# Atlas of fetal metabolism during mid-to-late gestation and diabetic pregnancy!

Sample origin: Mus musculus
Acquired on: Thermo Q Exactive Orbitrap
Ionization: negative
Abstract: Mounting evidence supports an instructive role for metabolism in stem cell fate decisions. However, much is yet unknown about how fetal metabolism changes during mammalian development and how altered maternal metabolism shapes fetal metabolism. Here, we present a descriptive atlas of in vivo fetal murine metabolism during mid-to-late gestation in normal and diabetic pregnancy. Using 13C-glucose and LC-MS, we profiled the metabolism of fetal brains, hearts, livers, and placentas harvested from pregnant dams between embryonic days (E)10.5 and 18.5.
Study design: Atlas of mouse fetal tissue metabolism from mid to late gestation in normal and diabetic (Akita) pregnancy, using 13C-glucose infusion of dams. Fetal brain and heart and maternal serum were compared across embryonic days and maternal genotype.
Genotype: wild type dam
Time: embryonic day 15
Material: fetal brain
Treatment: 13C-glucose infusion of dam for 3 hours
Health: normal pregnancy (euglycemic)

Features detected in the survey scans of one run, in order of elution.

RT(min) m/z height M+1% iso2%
3.49 392.0311 1.3e4 - -
3.54 194.9049 7.3e4 - -
3.54 184.9668 5.5e4 - -
3.54 221.0291 2.2e4 - -
3.54 94.9546 2.0e4 - -
3.54 440.1398 1.5e4 - -
3.60 88.0390 7.5e4 - -
3.60 409.1819 6.1e4 22 -
3.60 180.0404 5.4e4 - -
3.60 243.0801 3.8e4 - -
3.60 202.0712 2.5e4 - -
3.60 197.9568 2.3e4 - -
3.60 133.0596 2.3e4 - -
3.60 218.0594 1.9e4 - -
3.60 412.1920 1.5e4 - -
3.60 195.0322 1.5e4 - -
3.60 244.0991 1.4e4 - -
3.65 218.1890 6.8e4 - -
3.65 180.0325 6.7e4 - -
3.65 243.1343 4.2e4 - -
3.65 95.0037 2.3e4 - -
3.65 178.0711 1.3e4 - -
3.71 183.0279 1.1e5 - -
3.71 408.1139 9.7e4 16 -
3.71 166.0726 6.5e4 - -
3.71 144.0652 5.5e4 - -
3.71 210.9850 5.0e4 - -
3.71 120.9951 4.3e4 - -
3.71 370.9542 3.5e4 - -
3.71 112.0389 3.4e4 - -
3.71 430.0954 1.9e4 - -
3.71 416.0999 1.7e4 - -
3.71 110.9743 1.5e4 - -
3.71 250.9778 1.2e4 - -
3.76 379.0146 2.2e5 15 -
3.76 400.0908 4.4e4 - -
3.76 184.8946 2.9e4 - -
3.76 170.0194 2.4e4 - -
3.76 409.1281 1.9e4 - -
3.76 96.9834 1.9e4 - -
3.76 306.0261 1.6e4 - -
3.76 355.0608 1.6e4 - -
3.76 328.1066 1.5e4 - -
3.76 261.1492 1.2e4 - -
3.81 187.9987 1.0e5 - -
3.81 377.1048 6.7e4 - -
3.81 167.0162 4.5e4 - -
3.81 407.1096 2.4e4 - -
3.81 355.0246 2.2e4 - -
3.81 443.9557 2.1e4 - -
3.81 227.9915 2.1e4 - -
3.81 489.1012 1.9e4 - -
3.81 362.9684 1.6e4 - -
3.86 339.9822 1.8e5 12 10
3.86 190.0168 1.8e5 - -
3.86 216.0867 7.7e4 - -
3.86 166.0095 5.8e4 - -
3.86 417.9597 4.0e4 - -
3.86 166.0456 3.4e4 - -
3.86 147.0649 3.4e4 - -
3.86 100.0026 2.9e4 - -
3.86 357.0966 2.6e4 - -
3.86 340.0332 2.4e4 - -
3.86 364.0362 2.3e4 - -
3.86 165.9878 2.1e4 - -
3.86 72.9917 2.1e4 - -
3.86 380.0824 1.7e4 - -
3.86 166.0053 1.4e4 - -
3.86 129.9989 1.4e4 - -
3.92 105.0453 1.2e5 - -
3.92 142.0496 6.8e4 - -
3.92 164.0567 5.6e4 - -
3.92 111.0074 4.0e4 - -
3.92 181.0260 4.0e4 - -
3.92 400.1602 2.8e4 - -
3.92 163.0388 2.4e4 - -
3.92 122.0233 1.8e4 - -
3.92 193.0270 1.5e4 - -
3.97 79.9555 8.5e4 - -
3.97 165.9592 6.3e4 - -
3.97 164.0141 3.3e4 - -
3.97 199.0377 3.2e4 - -
3.97 203.0316 2.6e4 - -
3.97 250.0748 2.2e4 - -
3.97 301.1396 1.9e4 - -
3.97 139.9975 1.6e4 - -
3.97 208.0606 1.4e4 - -
3.97 175.0602 1.4e4 - -
3.97 298.1053 1.3e4 - -
4.03 462.1719 1.1e5 - -
4.03 296.0993 9.1e4 - -
4.03 110.0345 3.1e4 - -
4.08 178.0167 1.7e5 - -
4.08 183.0293 1.0e5 - -
4.08 434.1405 9.3e4 38 -
4.08 147.0438 7.6e4 - -
4.08 411.1080 6.3e4 - -
4.08 165.9931 5.2e4 - -
4.08 164.0472 4.0e4 - -
4.08 99.0071 3.4e4 - -
4.08 425.0124 3.3e4 - -
4.08 327.0843 3.2e4 - -
4.08 96.0077 2.8e4 - -
4.08 327.0438 2.5e4 - -
4.08 198.0231 2.3e4 - -
4.08 220.1460 2.1e4 - -
4.08 355.0147 1.9e4 - -
4.13 89.0173 2.1e5 - -
4.13 91.0524 1.3e5 - -
4.13 79.9555 7.6e4 - -
4.13 338.0361 7.5e4 - -
4.13 244.0647 6.9e4 - -
4.13 135.0438 5.5e4 - -
4.13 89.0392 5.4e4 - -
4.13 279.0673 4.5e4 - -
4.13 165.9964 4.2e4 - -
4.13 327.0229 4.0e4 - -
4.13 164.0929 3.8e4 - -
4.13 183.0417 3.8e4 - -
4.13 197.0307 3.4e4 - -
4.13 93.0163 3.2e4 - -
4.13 137.0262 2.6e4 - -
4.13 316.1201 2.4e4 - -
4.13 111.0313 2.1e4 - -
4.18 188.0507 1.6e5 - -
4.18 90.0485 1.6e5 - -
4.18 433.0723 1.5e5 - -
4.18 265.0436 1.2e5 - -
4.18 425.1193 1.1e5 22 -
4.18 115.0190 8.8e4 - -
4.18 454.1488 7.2e4 - -
4.18 182.8954 7.0e4 - -
4.18 305.0358 5.3e4 - -
4.18 239.0392 4.3e4 - -
4.18 440.0969 4.2e4 - -
4.18 74.0229 3.3e4 - -
4.18 298.9888 3.2e4 - -
4.18 330.1299 3.0e4 - -
4.18 437.1503 3.0e4 - -
4.18 235.0815 3.0e4 - -
4.18 114.0229 2.9e4 - -
4.18 118.0212 2.8e4 - -
4.23 71.0124 1.6e5 - -
4.23 404.1300 1.6e5 23 -
4.23 93.0339 9.9e4 - -
4.23 350.1084 9.3e4 - -
4.23 104.0420 8.6e4 - -
4.23 192.0649 7.3e4 - -
4.23 179.0549 6.7e4 - -
4.23 437.0662 4.3e4 - -
4.23 211.0076 3.9e4 - -
4.23 118.0292 3.8e4 - -
4.23 166.9561 3.2e4 - -
4.23 258.0783 2.2e4 - -
4.23 168.0571 1.8e4 - -
4.23 148.0601 1.7e4 - -
4.28 94.0486 8.6e4 - -
4.28 333.0931 6.1e4 - -
4.28 233.0829 6.0e4 - -
4.28 93.0372 5.6e4 - -
4.28 244.1183 2.9e4 - -
4.28 236.0930 2.6e4 - -
4.28 394.0915 2.3e4 - -
4.28 110.9875 2.3e4 - -
4.28 300.1106 2.1e4 - -
4.28 189.9814 2.1e4 - -
4.28 134.9717 1.5e4 - -
4.34 270.9749 1.9e5 - -
4.34 90.0230 1.3e5 - -
4.34 157.0118 1.1e5 - -
4.34 73.0281 9.1e4 - -
4.34 115.0191 9.0e4 - -
4.34 435.0884 8.3e4 - -
4.34 217.0344 8.2e4 - -
4.34 341.0787 6.5e4 - -
4.34 192.9970 6.1e4 - -
4.34 174.0396 5.8e4 - -
4.34 481.1924 5.2e4 - -
4.34 150.0217 4.7e4 - -
4.34 328.0445 4.7e4 - -
4.34 187.0123 3.8e4 - -
4.34 102.0368 3.1e4 - -
4.34 197.0045 3.0e4 - -
4.34 434.0750 3.0e4 - -
4.34 324.0739 3.0e4 - -
4.34 344.0886 2.7e4 - -
4.39 226.0824 1.6e5 19 -
4.39 374.1558 1.5e5 20 -
4.39 223.0384 1.4e5 - -
4.39 291.9954 1.1e5 - -
4.39 96.9760 8.6e4 - -
4.39 413.1667 6.5e4 - -
4.39 387.0763 6.1e4 - -
4.39 201.0565 6.0e4 - -
4.39 79.9554 5.9e4 - -
4.39 346.1180 5.7e4 - -
4.39 133.0299 5.6e4 - -
4.39 149.0545 5.1e4 - -
4.39 269.9784 5.1e4 - -
4.39 379.0998 4.9e4 - -
